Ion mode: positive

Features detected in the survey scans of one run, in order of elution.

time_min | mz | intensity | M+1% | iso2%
16.33 | 702.680 | 1.4e1 | - | -
16.33 | 500.522 | 8.1e0 | - | -
16.34 | 566.568 | 3.7e1 | - | -
16.34 | 582.589 | 3.0e1 | - | -
16.34 | 660.644 | 2.4e1 | - | -
16.34 | 652.687 | 1.6e1 | - | -
16.34 | 124.094 | 1.1e1 | - | -
16.34 | 619.437 | 8.1e0 | - | -
16.34 | 477.421 | 7.1e0 | - | -
16.35 | 243.884 | 2.8e1 | - | -
16.35 | 658.617 | 2.5e1 | - | -
16.35 | 136.020 | 1.4e1 | - | -
16.35 | 552.552 | 3.5e1 | - | -
16.35 | 111.520 | 3.3e1 | - | -
16.35 | 546.500 | 1.6e1 | - | -
16.35 | 433.221 | 1.0e1 | - | -
16.36 | 622.626 | 3.4e1 | - | -
16.36 | 554.548 | 2.6e1 | - | -
16.36 | 223.988 | 2.6e1 | - | -
16.36 | 659.626 | 1.8e1 | - | -
16.36 | 149.025 | 1.3e1 | - | -
16.36 | 147.934 | 1.3e1 | - | -
16.36 | 157.087 | 8.1e0 | - | -
16.37 | 688.671 | 1.6e1 | - | -
16.37 | 250.181 | 1.5e1 | - | -
16.37 | 661.628 | 1.5e1 | - | -
16.38 | 143.959 | 3.8e1 | - | -
16.38 | 569.599 | 1.4e1 | - | -
16.39 | 103.959 | 3.0e1 | - | -
16.39 | 593.592 | 2.3e1 | - | -
16.39 | 110.017 | 1.9e1 | - | -
16.39 | 675.667 | 1.3e1 | - | -
16.39 | 140.962 | 1.1e1 | - | -
16.39 | 583.606 | 1.1e1 | - | -
16.39 | 511.501 | 9.1e0 | - | -
16.40 | 273.172 | 3.6e1 | - | -
16.40 | 590.562 | 3.1e1 | - | -
16.40 | 101.507 | 8.1e0 | - | -
16.41 | 576.560 | 2.3e1 | - | -
16.41 | 715.202 | 1.6e1 | - | -
16.41 | 604.578 | 3.1e1 | - | -
16.41 | 632.597 | 2.3e1 | - | -
16.41 | 520.491 | 1.6e1 | - | -
16.41 | 678.664 | 1.5e1 | - | -
16.42 | 660.633 | 2.3e1 | - | -
16.44 | 562.533 | 2.7e1 | - | -
16.44 | 540.541 | 2.6e1 | - | -
16.45 | 184.984 | 3.5e1 | - | -
16.45 | 143.961 | 3.0e1 | - | -
16.45 | 568.582 | 2.9e1 | - | -
16.45 | 112.091 | 2.1e1 | - | -
16.45 | 560.521 | 1.6e1 | - | -
16.45 | 399.309 | 1.4e1 | - | -
16.46 | 140.994 | 2.2e1 | - | -
16.46 | 391.281 | 1.8e1 | - | -
16.46 | 537.516 | 1.4e1 | - | -
16.46 | 612.494 | 1.2e1 | - | -
16.46 | 566.574 | 3.3e1 | - | -
16.46 | 520.485 | 1.9e1 | - | -
16.46 | 105.953 | 1.5e1 | - | -
16.46 | 664.671 | 1.5e1 | - | -
16.46 | 703.671 | 1.0e1 | - | -
16.47 | 626.220 | 2.1e1 | - | -
16.47 | 749.551 | 1.5e1 | - | -
16.48 | 512.520 | 1.7e1 | - | -
16.48 | 526.420 | 1.3e1 | - | -
16.48 | 575.398 | 1.0e1 | - | -
16.48 | 679.723 | 8.1e0 | - | -
16.49 | 567.559 | 2.5e1 | - | -
16.49 | 413.273 | 2.1e1 | - | -
16.49 | 636.645 | 2.0e1 | - | -
16.49 | 555.566 | 1.2e1 | - | -
16.49 | 573.516 | 9.2e0 | - | -
16.49 | 142.096 | 9.1e0 | - | -
16.49 | 705.546 | 7.2e0 | - | -
16.49 | 113.971 | 7.1e0 | - | -
16.50 | 564.550 | 3.2e1 | 47 | -
16.50 | 596.615 | 2.7e1 | - | -
16.50 | 509.486 | 1.4e1 | - | -
16.50 | 716.689 | 1.0e1 | - | -
16.51 | 566.561 | 3.6e1 | - | -
16.51 | 578.561 | 3.4e1 | - | -
16.51 | 182.196 | 2.5e1 | - | -
16.51 | 170.097 | 1.4e1 | - | -
16.51 | 649.665 | 1.0e1 | - | -
16.51 | 552.550 | 3.2e1 | - | -
16.51 | 610.621 | 2.1e1 | - | -
16.51 | 101.009 | 8.1e0 | - | -
16.52 | 182.190 | 2.8e1 | - | -
16.52 | 324.327 | 2.4e1 | - | -
16.52 | 186.980 | 2.3e1 | - | -
16.52 | 577.557 | 1.7e1 | - | -
16.52 | 569.596 | 1.0e1 | - | -
16.53 | 273.166 | 3.1e1 | - | -
16.53 | 664.675 | 1.8e1 | - | -
16.53 | 593.579 | 1.7e1 | - | -
16.53 | 609.602 | 1.7e1 | - | -
16.53 | 579.569 | 1.6e1 | - | -
16.53 | 688.652 | 1.5e1 | - | -
16.53 | 565.567 | 1.2e1 | - | -
16.55 | 594.587 | 3.3e1 | - | -
16.55 | 406.326 | 2.8e1 | - | -
16.55 | 613.190 | 2.6e1 | - | -
16.56 | 608.617 | 2.9e1 | - | -
16.56 | 538.527 | 2.3e1 | 54 | -
16.56 | 399.317 | 1.7e1 | - | -
16.56 | 498.488 | 1.1e1 | - | -
16.57 | 554.573 | 3.2e1 | - | -
16.57 | 638.647 | 2.3e1 | - | -
16.57 | 170.101 | 1.7e1 | - | -
16.57 | 630.601 | 2.3e1 | - | -
16.57 | 666.688 | 1.5e1 | - | -
16.57 | 223.989 | 1.4e1 | - | -
16.57 | 588.580 | 1.4e1 | - | -
16.57 | 145.956 | 1.3e1 | - | -
16.57 | 541.550 | 1.1e1 | - | -
16.58 | 644.616 | 2.1e1 | - | -
16.58 | 648.644 | 1.8e1 | - | -
16.58 | 581.586 | 1.7e1 | - | -
16.58 | 539.524 | 1.3e1 | - | -
16.58 | 927.239 | 1.0e1 | - | -
16.58 | 694.706 | 8.1e0 | - | -
16.59 | 590.558 | 2.8e1 | - | -
16.59 | 129.993 | 1.5e1 | - | -
16.59 | 651.648 | 1.2e1 | - | -
16.60 | 592.573 | 3.2e1 | - | -
16.60 | 576.552 | 2.2e1 | - | -
16.60 | 927.225 | 1.5e1 | - | -
16.62 | 580.584 | 2.7e1 | - | -
16.62 | 535.489 | 1.8e1 | - | -
16.62 | 182.188 | 2.7e1 | - | -
16.62 | 139.991 | 2.4e1 | - | -
16.62 | 624.646 | 1.9e1 | - | -
16.62 | 105.960 | 1.2e1 | - | -
16.62 | 407.345 | 9.1e0 | - | -
16.62 | 493.475 | 6.1e0 | - | -
16.63 | 564.544 | 2.2e1 | - | -
16.63 | 510.501 | 1.9e1 | - | -
16.63 | 595.595 | 1.6e1 | - | -
16.63 | 575.524 | 1.4e1 | - | -
16.64 | 608.608 | 3.1e1 | - | -
16.64 | 652.562 | 6.1e0 | - | -
16.65 | 574.528 | 2.0e1 | - | -
16.65 | 644.600 | 1.9e1 | - | -
16.65 | 554.547 | 1.8e1 | - | -
16.66 | 634.611 | 2.5e1 | - | -
16.66 | 186.984 | 1.2e1 | - | -
16.66 | 105.956 | 1.2e1 | - | -
16.66 | 663.645 | 1.1e1 | - | -
16.67 | 436.343 | 3.5e1 | - | -
16.67 | 618.588 | 3.0e1 | - | -
16.67 | 632.606 | 2.1e1 | - | -
16.67 | 429.238 | 2.0e1 | - | -
16.67 | 443.342 | 1.7e1 | - | -
16.67 | 661.641 | 9.7e0 | - | -
16.67 | 103.130 | 5.1e0 | - | -
16.68 | 167.034 | 3.0e1 | - | -
16.68 | 273.169 | 2.6e1 | - | -
16.68 | 103.957 | 2.1e1 | - | -
16.68 | 526.533 | 2.1e1 | - | -
16.68 | 149.931 | 1.5e1 | - | -
16.68 | 147.932 | 1.2e1 | - | -
16.68 | 598.605 | 1.1e1 | - | -
16.68 | 646.623 | 2.2e1 | - | -
16.68 | 649.636 | 1.2e1 | - | -
16.68 | 157.085 | 1.1e1 | - | -
16.68 | 714.727 | 7.1e0 | - | -
16.69 | 146.984 | 3.5e1 | - | -
16.69 | 596.627 | 2.7e1 | - | -
16.69 | 678.698 | 1.1e1 | - | -
16.69 | 692.687 | 8.1e0 | - | -
16.70 | 551.553 | 1.5e1 | - | -
16.70 | 100.510 | 1.1e1 | - | -
16.71 | 112.088 | 1.8e1 | - | -
16.71 | 593.566 | 1.7e1 | - | -
16.71 | 170.102 | 1.3e1 | - | -
16.71 | 751.490 | 6.1e0 | - | -
16.71 | 620.444 | 5.1e0 | - | -
16.72 | 634.623 | 3.2e1 | - | -
16.72 | 607.578 | 1.4e1 | - | -
16.72 | 511.509 | 1.1e1 | - | -
16.73 | 564.555 | 2.7e1 | - | -
16.73 | 399.312 | 2.1e1 | - | -
16.73 | 648.635 | 1.8e1 | - | -
16.73 | 598.502 | 1.1e1 | - | -
16.73 | 520.494 | 1.1e1 | - | -
16.73 | 217.107 | 3.0e1 | - | -
16.73 | 637.629 | 1.9e1 | - | -
16.73 | 102.089 | 1.6e1 | - | -
16.73 | 690.676 | 1.3e1 | - | -
16.73 | 672.648 | 1.1e1 | - | -
16.74 | 554.565 | 2.2e1 | - | -
16.74 | 596.611 | 1.8e1 | - | -
16.75 | 636.636 | 1.9e1 | - | -
16.75 | 658.605 | 1.6e1 | - | -
16.76 | 751.505 | 1.2e1 | - | -
16.76 | 601.539 | 8.1e0 | - | -
16.77 | 622.629 | 2.6e1 | - | -
16.77 | 560.518 | 1.7e1 | - | -
16.77 | 852.239 | 1.0e1 | - | -
